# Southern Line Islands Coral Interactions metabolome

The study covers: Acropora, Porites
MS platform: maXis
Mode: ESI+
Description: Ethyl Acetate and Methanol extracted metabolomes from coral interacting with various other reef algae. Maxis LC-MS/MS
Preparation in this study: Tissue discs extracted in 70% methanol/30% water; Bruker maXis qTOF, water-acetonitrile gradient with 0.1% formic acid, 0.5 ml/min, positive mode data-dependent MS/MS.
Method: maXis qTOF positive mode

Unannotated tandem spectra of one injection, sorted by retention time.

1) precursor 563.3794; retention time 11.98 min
strong (>30%): 226.9503 563.3771
medium (5-30%): 158.9638 216.8712 221.1141 239.0911 282.3108 284.2972 285.3010 296.2894 319.2468 333.2812 422.3532 459.4907 473.3708 515.3192 517.3789 560.4304 561.3029 561.3641 561.4490 561.5969

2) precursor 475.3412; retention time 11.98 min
strong (>30%): 136.0477 405.1841 473.2565 473.2962 473.3130 473.3497 473.3946 475.3407
medium (5-30%): 171.0046 184.9878 193.0777 247.1044 293.1769 301.1588 319.2219 329.1894 373.2247 404.7996 405.2267 447.2856 472.3461 473.3578

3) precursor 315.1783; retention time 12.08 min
strong (>30%): 105.0732 111.1211 112.0462 123.0814 131.0928 132.9887 135.0000 159.1031 161.0951 163.1071 164.9194 179.0371 179.1570 185.0712 190.1169 194.0837 211.0105 245.1167 247.0900 256.1635 273.1407 296.2371

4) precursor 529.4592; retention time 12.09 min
strong (>30%): 526.6047 529.4520
medium (5-30%): 101.8785 158.9611 163.0741 189.0920 226.9537 235.1337 263.1195 275.1311 283.3292 352.9469 443.2524 452.2862 457.4054 471.4070 473.4250 513.4312 526.3242 527.3069 527.4147 527.4520

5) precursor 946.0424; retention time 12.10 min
strong (>30%): 522.5948 523.5996
medium (5-30%): 226.9476 242.9249 362.9226 424.4492 503.4729 516.4124 815.5664
weak (<5%): 194.0916 239.0940 294.9430 301.1416 402.9136 449.3018 454.4871 489.2086 539.2885 541.0139 561.3817 711.5869 753.7056

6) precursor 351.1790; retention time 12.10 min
strong (>30%): 125.0141 134.0970 165.0494 177.0847 179.1060 180.1329 181.0769 193.0836 207.1365 209.0688 211.1141 217.0343 219.1034 228.1901 273.1533 279.1297 349.1755
medium (5-30%): 131.8547 134.0348 151.0727 306.0591 349.2896

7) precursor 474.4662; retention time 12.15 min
strong (>30%): 116.0531 117.0654 137.0598 158.9599 164.0474 172.1172 193.0824 195.0621 204.0674 221.0865 221.1072 237.1496 319.2299 324.3713 331.2106 342.7631 387.0438 415.3177 471.3411 472.3101 472.4882 474.4663

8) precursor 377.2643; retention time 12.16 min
strong (>30%): 121.1029 127.1112 156.0808 163.0674 165.1326 173.0124 193.0797 226.9549 241.1149 249.1764 261.1424 263.1598 266.1451 279.0920 291.1566 307.1176 317.2026 331.2323 347.2104 375.1315 375.2386 377.2640

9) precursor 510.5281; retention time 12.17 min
strong (>30%): 254.2813 464.5194 465.5231 508.5789
medium (5-30%): 137.0953 197.0737 226.2528 226.9555 240.2680 241.2842 247.7451 252.2723 255.2847 284.3259 349.2019 375.3243 442.3239 465.0365 466.5222 492.5171 507.3369 508.6603

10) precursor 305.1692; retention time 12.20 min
strong (>30%): 122.0306 122.0944 170.9835 173.1060 205.1142 210.1271 290.0934 303.1734 303.2152 305.1701
medium (5-30%): 159.1184 249.1125 303.1320

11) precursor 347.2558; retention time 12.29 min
strong (>30%): 103.0126 179.1490 187.0313 197.0760 197.1095 217.0377 219.0980 222.1281 240.2088 258.1423 273.1638 274.1779 280.1584 289.1716 289.2014 293.1451 303.1737 329.1689 331.1507 345.1782 345.1901 347.2590

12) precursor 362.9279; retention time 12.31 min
strong (>30%): 158.9638 361.2307 361.2711
medium (5-30%): 119.1002 160.9642 165.0451 193.0822 209.0726 226.9519 233.0788 264.1931 265.1474 275.1594 287.1193 295.1598 305.2103 322.1837 345.2066 360.2166 361.1151 361.1721 361.1952
